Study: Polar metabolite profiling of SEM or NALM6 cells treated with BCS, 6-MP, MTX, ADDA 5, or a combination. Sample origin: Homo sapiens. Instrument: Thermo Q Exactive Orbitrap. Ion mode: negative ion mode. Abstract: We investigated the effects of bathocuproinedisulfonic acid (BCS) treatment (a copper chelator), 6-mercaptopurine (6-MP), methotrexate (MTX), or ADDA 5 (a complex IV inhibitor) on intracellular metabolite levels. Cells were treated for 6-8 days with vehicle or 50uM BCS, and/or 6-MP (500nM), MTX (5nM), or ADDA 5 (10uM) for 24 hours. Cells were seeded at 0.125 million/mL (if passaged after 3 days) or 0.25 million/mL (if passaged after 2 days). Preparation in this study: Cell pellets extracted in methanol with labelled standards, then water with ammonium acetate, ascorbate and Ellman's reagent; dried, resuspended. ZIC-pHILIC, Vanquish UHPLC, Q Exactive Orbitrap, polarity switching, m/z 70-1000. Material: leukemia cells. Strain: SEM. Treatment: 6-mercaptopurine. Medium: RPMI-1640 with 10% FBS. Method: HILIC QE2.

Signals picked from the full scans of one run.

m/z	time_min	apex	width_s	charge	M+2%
197.988	0.26	5.0e6	14	1	4
94.981	0.29	2.3e6	9	-	-
94.981	0.39	2.3e6	6	-	-
94.981	0.83	2.2e6	6	-	-
94.981	1.22	2.2e6	12	-	-
94.981	1.37	2.3e6	6	-	-
94.981	1.55	2.3e6	8	-	-
94.981	1.68	2.3e6	6	-	-
885.555	1.81	9.9e6	10	1	22
788.550	1.81	4.5e6	10	1	13
325.185	1.88	3.2e6	11	1	6
283.265	1.90	2.0e7	10	1	2
265.148	1.90	3.6e6	9	1	-
255.233	1.93	2.9e7	10	1	2
347.035	1.93	5.7e6	11	1	4
276.988	1.93	3.8e6	12	-	-
820.575	1.93	3.2e6	39	-	-
336.328	1.95	2.8e6	13	1	-
379.007	1.96	3.5e8	12	1	8
422.997	1.96	1.6e8	12	1	8
226.019	1.96	9.9e7	12	1	4
153.998	1.96	7.5e7	14	1	4
306.986	1.96	4.5e7	12	1	9
350.976	1.96	2.0e7	12	1	8
242.014	1.96	1.8e7	12	1	4
332.006	1.96	9.2e6	12	-	-
349.009	1.96	7.4e6	12	1	9
152.990	1.96	6.4e6	14	-	-
180.014	1.96	3.0e6	14	1	-
169.993	1.96	2.4e6	17	1	-
259.985	1.96	2.2e6	11	1	9
333.014	1.97	5.5e7	12	1	17
364.986	1.97	5.2e6	13	1	-
260.993	1.97	3.2e6	12	-	-
275.980	1.97	3.2e6	12	-	-
454.969	1.97	2.9e6	12	1	-
374.246	1.97	2.5e6	13	1	-
847.006	1.98	1.3e7	12	1	28
309.171	1.98	4.0e6	10	1	-
265.029	1.98	3.3e6	10	1	-
293.176	2.00	1.1e7	10	1	3
547.963	2.05	8.6e6	12	-	-
549.960	2.08	3.4e6	13	1	7
157.125	2.10	8.1e6	12	1	-
171.140	2.10	2.7e6	15	1	-
333.092	2.15	3.1e6	9	1	4
192.050	2.17	7.6e6	12	1	4
242.053	2.17	2.9e6	9	1	4
143.109	2.20	3.3e6	9	1	-
242.177	2.25	2.3e7	10	1	1
272.063	2.26	4.9e6	10	1	4
302.061	2.27	1.2e7	12	1	4
346.051	2.29	1.2e7	10	1	4
268.073	2.31	5.4e6	9	1	1
228.161	2.36	2.6e6	7	1	-
236.003	2.44	9.4e6	4	1	4
115.078	2.44	6.4e6	6	-	-
192.014	2.44	6.1e6	7	1	-
277.029	2.44	4.7e6	4	1	3
560.993	2.44	2.3e6	4	1	10
518.051	2.46	4.1e6	7	1	2
334.051	2.46	3.0e6	4	1	7
135.058	2.47	9.2e8	9	1	-
121.042	2.47	5.3e7	13	1	-
165.068	2.47	4.1e7	10	1	-
237.052	2.47	3.1e7	4	1	1
149.037	2.47	3.1e7	13	1	-
155.987	2.47	2.6e7	6	1	34
151.053	2.47	1.5e7	9	1	-
107.062	2.47	8.8e6	7	1	-
475.111	2.47	7.6e6	7	1	6
133.042	2.47	7.5e6	10	1	10
136.055	2.47	6.7e6	7	1	-
161.037	2.47	6.0e6	6	1	-
125.989	2.47	5.0e6	6	1	28
141.984	2.47	2.7e6	6	-	-
199.977	2.47	2.6e6	7	-	-
515.982	2.47	2.3e6	5	1	6
147.058	2.56	2.4e6	13	1	-
182.988	2.61	8.0e6	15	1	6
381.981	2.64	1.1e7	13	1	-
170.003	2.86	6.0e6	18	1	34
364.061	2.86	5.4e6	29	-	-
178.993	3.08	1.8e7	82	1	-
148.995	3.08	1.6e7	86	-	-
222.982	3.08	3.1e6	53	1	-
366.970	3.15	2.7e6	18	-	-
397.947	3.17	2.7e6	25	1	-
197.988	3.20	4.2e7	29	1	1
378.988	3.40	3.1e6	24	1	4
411.964	3.44	4.4e6	19	-	-
319.970	3.47	7.5e6	20	1	9
410.960	3.49	2.7e7	20	-	-
381.970	3.49	1.5e7	28	1	8
459.912	3.49	5.0e6	35	-	-
142.964	3.49	3.7e6	10	-	-
170.011	3.52	1.2e7	17	-	-
167.995	3.52	6.0e6	17	1	-
290.979	3.52	3.4e6	29	-	-
458.909	3.54	2.7e7	38	-	-
366.979	3.54	3.6e6	30	-	-
152.973	3.54	3.4e6	38	-	-
460.904	3.56	4.8e6	39	-	-
124.993	3.57	3.2e6	17	-	-
365.975	3.62	2.6e7	31	-	-
151.965	3.62	2.3e6	42	-	-
138.987	3.64	1.2e7	7	-	-
94.981	3.64	2.9e6	135	-	-
101.025	3.66	5.6e6	6	-	-
107.992	3.66	5.1e6	17	-	-
111.010	3.66	4.7e6	7	1	-
274.984	3.68	6.3e6	31	-	-
124.995	3.69	7.5e6	15	-	-
129.021	3.71	3.0e7	13	-	-
167.990	3.71	3.1e6	44	1	-
340.954	3.73	2.2e6	36	1	-
426.938	3.74	2.0e8	41	1	13
138.987	3.74	4.1e7	6	-	-
367.971	3.74	2.4e6	30	-	-
150.987	3.76	2.8e6	36	-	-
292.965	3.78	2.3e7	52	1	14
338.958	3.78	1.7e7	42	-	-
153.994	3.78	4.8e6	17	-	-
382.947	3.80	2.6e6	42	1	-
142.964	3.81	6.8e6	39	1	-
429.936	3.81	4.3e6	35	-	-
123.010	3.81	4.2e6	55	-	-
136.005	3.81	2.4e6	39	-	-
99.009	3.81	2.3e6	19	-	-
124.995	3.83	9.0e6	4	-	-
155.968	3.83	3.3e6	51	-	-
110.992	3.86	3.7e7	16	-	-
156.960	3.86	4.9e6	56	-	-
154.964	3.88	4.9e7	62	-	-
126.970	3.88	2.5e7	25	-	-
153.068	3.88	5.4e6	51	-	-
114.970	3.88	2.7e6	38	-	-
184.962	3.91	8.2e7	59	1	10
124.995	3.91	1.0e7	7	1	-
228.951	3.91	1.0e7	41	-	-
123.058	3.91	6.9e6	48	-	-
289.954	3.91	5.0e6	45	-	-
153.994	3.93	6.4e6	9	-	-
291.957	3.95	3.6e6	44	-	-
823.916	3.95	2.4e6	42	1	-
258.090	3.98	4.2e6	4	1	13
170.959	3.98	3.0e6	43	-	-
106.997	3.98	2.6e6	6	-	-
110.992	4.00	5.2e7	9	-	-
126.970	4.00	2.2e7	26	-	-
94.996	4.03	3.1e6	10	-	-
257.872	4.04	4.4e6	12	-	-
124.000	4.05	4.7e6	23	-	-
258.093	4.07	5.6e6	5	-	-
395.175	4.07	3.1e6	4	-	-
394.752	4.10	2.5e6	9	-	-
153.994	4.12	8.2e6	7	-	-
138.987	4.15	2.8e8	17	-	-
261.974	4.15	2.8e6	8	-	-
106.997	4.17	4.2e6	12	-	-
155.977	4.17	3.2e6	19	-	-
124.995	4.19	1.3e7	14	-	-
124.988	4.19	4.0e6	116	-	-
258.978	4.24	6.7e6	19	-	-
229.959	4.24	7.4e6	14	-	-
822.913	4.24	5.0e6	49	-	-
138.970	4.24	3.7e6	56	-	-
121.001	4.24	3.5e6	108	-	-
128.965	4.24	2.9e6	16	-	-
261.958	4.24	2.3e6	5	-	-
307.000	4.26	2.5e6	14	-	-
153.994	4.27	8.6e6	6	1	-
395.167	4.27	2.9e6	6	-	-
258.011	4.27	2.7e6	6	-	-
258.089	4.29	6.8e6	4	-	-
257.871	4.29	7.9e6	3	1	-
82.996	4.29	2.7e6	72	-	-
110.992	4.31	7.5e7	19	-	-
135.988	4.31	9.5e6	108	-	-
257.939	4.31	2.4e6	9	-	-
258.093	4.34	8.5e6	4	-	-
106.997	4.34	4.9e6	10	-	-
257.877	4.34	3.1e6	4	-	-
246.985	4.36	3.2e6	10	-	-
154.998	4.36	2.9e6	10	-	-
257.951	4.36	2.7e6	5	-	-
257.873	4.39	8.5e6	2	-	-
153.992	4.39	6.9e6	6	-	-
307.004	4.39	3.9e6	27	-	-
233.977	4.39	2.4e6	4	-	-
87.996	4.39	2.3e6	7	-	-
395.173	4.41	4.6e6	10	-	-
107.992	4.43	1.3e7	135	-	-
153.994	4.43	9.8e6	10	-	-
244.974	4.46	1.1e7	107	-	-
257.874	4.46	9.1e6	5	1	-
258.025	4.46	3.3e6	4	-	-
394.761	4.48	3.7e6	5	-	-
122.993	4.48	6.3e7	43	-	-
106.997	4.48	6.0e6	9	-	-
94.996	4.48	5.2e6	30	-	-
395.178	4.48	3.9e6	3	-	-
87.996	4.48	2.3e6	7	-	-
110.992	4.51	8.0e7	9	-	-
124.995	4.51	1.6e7	100	-	-
232.986	4.51	5.0e6	10	-	-
215.988	4.51	2.8e6	27	-	-
154.996	4.51	2.5e6	13	-	-
169.993	4.53	1.2e8	40	-	-
258.092	4.53	1.0e7	6	-	-
151.982	4.53	8.3e6	46	-	-
382.966	4.53	7.4e6	11	-	-
123.988	4.53	5.1e6	91	-	-
395.172	4.53	4.9e6	4	-	-
183.972	4.53	3.0e6	10	-	-
258.978	4.56	1.4e7	45	-	-
257.873	4.58	1.0e7	5	-	-
394.759	4.58	4.6e6	5	-	-
139.024	4.58	2.8e6	39	-	-
198.015	4.58	2.7e6	12	-	-
306.843	4.58	2.4e6	13	-	-
110.992	4.60	7.8e7	7	-	-
122.992	4.60	6.6e7	13	-	-
193.009	4.60	9.3e6	114	-	-
395.179	4.60	4.1e6	4	-	-
215.988	4.60	3.0e6	7	-	-
184.024	4.63	3.8e6	61	-	-
87.996	4.63	3.0e6	10	-	-
200.984	4.63	2.7e6	27	-	-
306.971	4.65	2.6e6	27	-	-
257.993	4.65	2.1e7	102	-	-
258.093	4.65	1.1e7	6	-	-
243.985	4.65	3.4e6	13	-	-
139.031	4.65	2.3e6	12	-	-
307.130	4.65	2.3e6	6	-	-
245.982	4.68	2.0e7	108	-	-
257.873	4.70	1.1e7	19	-	-
154.997	4.70	3.5e6	20	-	-
351.979	4.72	1.1e7	111	-	-
106.997	4.72	6.9e6	13	-	-
94.996	4.72	5.3e6	27	-	-
307.131	4.72	2.3e6	3	-	-
257.996	4.75	2.6e7	106	-	-
164.990	4.75	4.3e6	66	-	-
129.021	4.75	3.5e6	22	-	-
242.005	4.75	2.4e6	5	-	-
258.089	4.77	9.4e6	9	-	-
395.168	4.77	4.2e6	9	-	-
307.125	4.77	2.3e6	8	-	-
230.982	4.77	1.2e7	109	-	-
258.000	4.77	1.1e7	93	-	-
153.994	4.77	1.1e7	6	-	-
275.972	4.77	6.9e6	107	-	-
201.022	4.77	4.4e6	98	-	-
229.975	4.77	2.9e6	6	-	-
110.992	4.80	8.0e7	10	-	-
394.758	4.80	5.0e6	19	-	-
138.987	4.82	4.5e8	72	-	-
229.987	4.82	3.4e8	110	-	-
152.990	4.82	1.9e8	126	-	-
122.992	4.82	6.6e7	69	-	-
228.979	4.82	1.2e7	97	-	-
189.980	4.82	3.0e6	38	-	-
257.947	4.82	2.2e6	4	-	-
242.982	4.84	2.4e7	110	-	-
260.981	4.84	4.1e7	110	-	-
174.985	4.84	5.6e6	39	-	-
198.003	4.84	4.5e6	81	-	-
87.996	4.84	3.2e6	12	-	-
153.994	4.87	1.1e7	6	-	-
257.959	4.87	5.0e6	17	-	-
306.844	4.87	2.6e6	13	-	-
247.977	4.87	2.5e6	6	-	-
139.991	4.89	3.1e7	113	-	-
200.018	4.89	2.9e7	113	-	-
198.991	4.89	1.1e7	120	-	-
225.998	4.89	4.8e6	4	-	-
229.999	4.89	2.3e6	11	-	-
228.009	4.89	2.3e6	20	-	-
395.179	4.91	4.2e6	10	-	-
258.984	4.92	4.7e8	112	-	-
277.975	4.92	7.6e6	45	-	-
201.002	4.92	5.9e6	107	-	-
215.988	4.92	2.7e6	12	-	-
395.171	4.94	5.7e6	11	1	-
112.988	4.94	5.6e6	103	-	-
258.008	4.94	4.0e6	19	-	-
258.092	4.97	1.1e7	18	-	-
261.990	4.99	2.9e6	7	-	-
169.993	5.01	1.3e8	75	-	-
110.992	5.01	8.5e7	12	1	-
205.987	5.01	2.8e7	110	-	-
227.005	5.01	2.1e7	110	-	-
153.994	5.01	1.1e7	7	-	-
204.979	5.01	1.0e7	97	-	-
214.988	5.01	6.4e6	98	-	-
306.971	5.01	5.7e6	18	-	-
234.970	5.01	4.2e6	23	-	-
205.975	5.01	3.5e6	110	-	-
257.951	5.01	3.3e6	7	-	-
246.985	5.01	3.1e6	32	-	-
260.969	5.01	3.0e6	29	-	-
350.976	5.04	6.9e7	113	-	-
162.003	5.04	8.9e6	113	-	-
106.997	5.04	7.2e6	20	-	-
138.970	5.04	2.8e6	7	-	-
307.000	5.06	2.2e6	6	-	-
257.981	5.06	3.4e9	113	-	-
275.979	5.06	5.5e7	112	-	-
260.987	5.06	2.8e7	110	-	-
196.980	5.06	1.2e7	116	-	-
203.995	5.06	1.1e7	107	-	-
215.995	5.06	8.5e6	106	-	-
206.991	5.06	4.0e6	106	-	-
394.755	5.09	5.7e6	10	-	-
154.997	5.09	3.3e6	9	-	-
262.983	5.09	3.0e6	23	-	-
164.019	5.09	2.5e6	13	-	-
306.844	5.09	2.4e6	19	-	-
259.978	5.11	3.0e8	113	-	-
303.975	5.11	5.9e7	111	-	-
231.990	5.11	3.5e7	108	-	-
258.095	5.11	7.8e6	4	-	-
199.983	5.11	6.9e6	116	-	-
258.012	5.11	3.0e6	7	-	-
216.979	5.13	1.4e7	108	-	-
214.996	5.13	5.4e6	61	-	-
188.985	5.13	4.4e6	91	-	-
87.997	5.13	4.3e6	17	-	-
257.955	5.13	3.6e6	13	-	-
215.988	5.13	3.3e6	16	-	-
310.977	5.13	2.5e6	21	-	-
232.974	5.16	3.4e7	110	-	-
231.983	5.16	3.1e7	110	-	-
140.983	5.16	2.3e7	72	-	-
212.018	5.16	3.3e6	71	-	-
259.971	5.16	3.0e6	19	-	-
139.030	5.16	2.4e6	27	-	-
257.938	5.18	2.3e6	12	-	-
110.992	5.18	8.3e7	10	-	-
261.981	5.18	3.0e7	108	-	-
262.988	5.21	7.3e6	81	-	-
87.996	5.21	4.3e6	6	-	-
168.047	5.21	3.5e6	71	-	-
138.970	5.21	3.0e6	9	-	-
306.971	5.23	3.7e6	6	-	-
212.985	5.23	9.9e6	107	-	-
257.963	5.23	8.4e6	111	-	-
257.959	5.23	5.3e6	16	-	-
153.990	5.23	2.8e6	10	-	-
394.923	5.25	3.7e6	17	-	-
394.764	5.25	3.5e6	10	-	-
259.984	5.25	3.7e8	112	-	-
213.992	5.25	2.9e7	111	-	-
352.971	5.25	8.5e6	14	-	-
226.009	5.25	6.8e6	105	-	-
94.996	5.25	5.2e6	16	-	-
174.003	5.25	4.8e6	71	-	-
307.127	5.25	3.0e6	32	-	-
110.992	5.28	7.2e7	4	-	-
153.994	5.28	1.1e7	6	-	-
173.008	5.28	3.8e6	45	-	-
138.993	5.28	3.1e6	17	-	-
233.982	5.30	2.6e7	110	-	-
394.987	5.30	1.2e7	64	-	-
106.997	5.30	5.7e6	12	-	-
307.000	5.30	5.1e6	7	-	-
207.983	5.30	4.5e6	33	-	-
154.997	5.30	4.1e6	10	-	-
139.024	5.30	3.0e6	54	-	-
176.985	5.30	3.0e6	84	-	-
138.944	5.30	2.3e6	19	-	-
124.000	5.33	1.2e7	101	-	-
139.987	5.33	4.7e6	100	-	-
232.986	5.33	4.5e6	4	-	-
395.015	5.33	3.1e6	15	-	-
164.019	5.33	2.3e6	10	-	-
168.985	5.35	1.2e7	132	-	-
189.993	5.35	6.7e6	110	-	-
261.213	5.37	3.7e6	113	-	-
199.011	5.38	2.4e7	111	-	-
257.871	5.38	1.1e7	28	-	-
153.990	5.38	3.3e6	7	-	-
88.106	5.38	2.3e6	19	-	-
171.016	5.40	8.7e6	104	-	-
123.996	5.40	5.5e6	103	-	-
87.996	5.40	5.2e6	7	-	-
258.096	5.40	5.0e6	5	-	-
234.985	5.40	3.8e6	10	-	-
394.923	5.40	3.4e6	30	-	-
259.971	5.40	3.3e6	10	-	-
110.992	5.42	7.9e7	14	-	-
256.974	5.42	7.5e6	55	-	-
232.993	5.42	5.3e6	6	-	-
154.997	5.42	4.2e6	25	-	-
155.977	5.42	2.3e6	7	-	-
395.168	5.44	5.1e6	9	-	-
87.885	5.45	1.8e7	56	-	-
229.975	5.45	3.1e6	6	-	-
257.951	5.45	2.9e6	4	-	-
